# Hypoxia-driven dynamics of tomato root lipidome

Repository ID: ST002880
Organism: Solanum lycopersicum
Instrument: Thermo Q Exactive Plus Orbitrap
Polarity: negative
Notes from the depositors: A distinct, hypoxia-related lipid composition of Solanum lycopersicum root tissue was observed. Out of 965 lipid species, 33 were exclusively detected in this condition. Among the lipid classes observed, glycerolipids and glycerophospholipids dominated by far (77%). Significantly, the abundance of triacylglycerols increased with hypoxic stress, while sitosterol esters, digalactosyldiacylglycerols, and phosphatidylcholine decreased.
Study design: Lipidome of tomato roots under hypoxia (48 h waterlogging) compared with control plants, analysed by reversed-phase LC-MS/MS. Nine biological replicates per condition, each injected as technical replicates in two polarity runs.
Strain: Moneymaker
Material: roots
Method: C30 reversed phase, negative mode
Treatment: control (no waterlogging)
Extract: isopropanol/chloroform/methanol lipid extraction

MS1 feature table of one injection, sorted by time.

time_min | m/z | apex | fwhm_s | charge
3.14 | 491.237 | 8.9e4 | 18 | -
3.14 | 311.223 | 7.5e4 | 27 | -
3.17 | 370.109 | 1.8e5 | 22 | -
3.17 | 483.236 | 1.3e5 | 26 | -
3.17 | 166.049 | 1.2e5 | 10 | -
3.17 | 158.911 | 9.4e4 | 30 | -
3.19 | 114.933 | 8.1e5 | 37 | -
3.19 | 381.232 | 5.5e5 | 21 | 1
3.19 | 515.211 | 2.4e5 | 24 | 1
3.19 | 655.437 | 1.5e5 | 16 | -
3.19 | 112.988 | 1.3e5 | 43 | -
3.19 | 116.886 | 1.0e5 | 48 | -
3.19 | 489.278 | 8.6e4 | 10 | -
3.19 | 162.930 | 7.7e4 | 21 | -
3.19 | 558.102 | 7.3e4 | 11 | -
3.25 | 159.039 | 1.4e5 | 58 | -
3.25 | 400.131 | 1.2e5 | 18 | -
3.25 | 428.130 | 1.1e5 | 18 | -
3.28 | 166.978 | 3.1e5 | 19 | -
3.28 | 447.132 | 1.3e5 | 19 | -
3.28 | 325.111 | 1.0e5 | 21 | -
3.28 | 466.253 | 9.9e4 | 11 | -
3.28 | 436.268 | 8.4e4 | 24 | -
3.28 | 517.296 | 8.3e4 | 29 | -
3.30 | 497.289 | 1.2e5 | 40 | -
3.30 | 653.273 | 1.1e5 | 22 | -
3.33 | 572.384 | 1.7e5 | 35 | -
3.33 | 647.226 | 8.4e4 | 27 | -
3.36 | 299.202 | 5.1e5 | 19 | 1
3.36 | 469.221 | 3.8e5 | 27 | 1
3.36 | 445.127 | 3.5e5 | 19 | -
3.36 | 144.866 | 1.2e5 | 37 | -
3.36 | 607.283 | 1.1e5 | 21 | -
3.36 | 482.258 | 1.1e5 | 26 | -
3.36 | 373.196 | 1.0e5 | 18 | -
3.36 | 442.130 | 7.6e4 | 14 | -
3.38 | 399.127 | 4.9e5 | 19 | -
3.38 | 130.928 | 4.9e5 | 50 | -
3.38 | 494.293 | 3.5e5 | 50 | -
3.38 | 115.915 | 2.4e5 | 42 | -
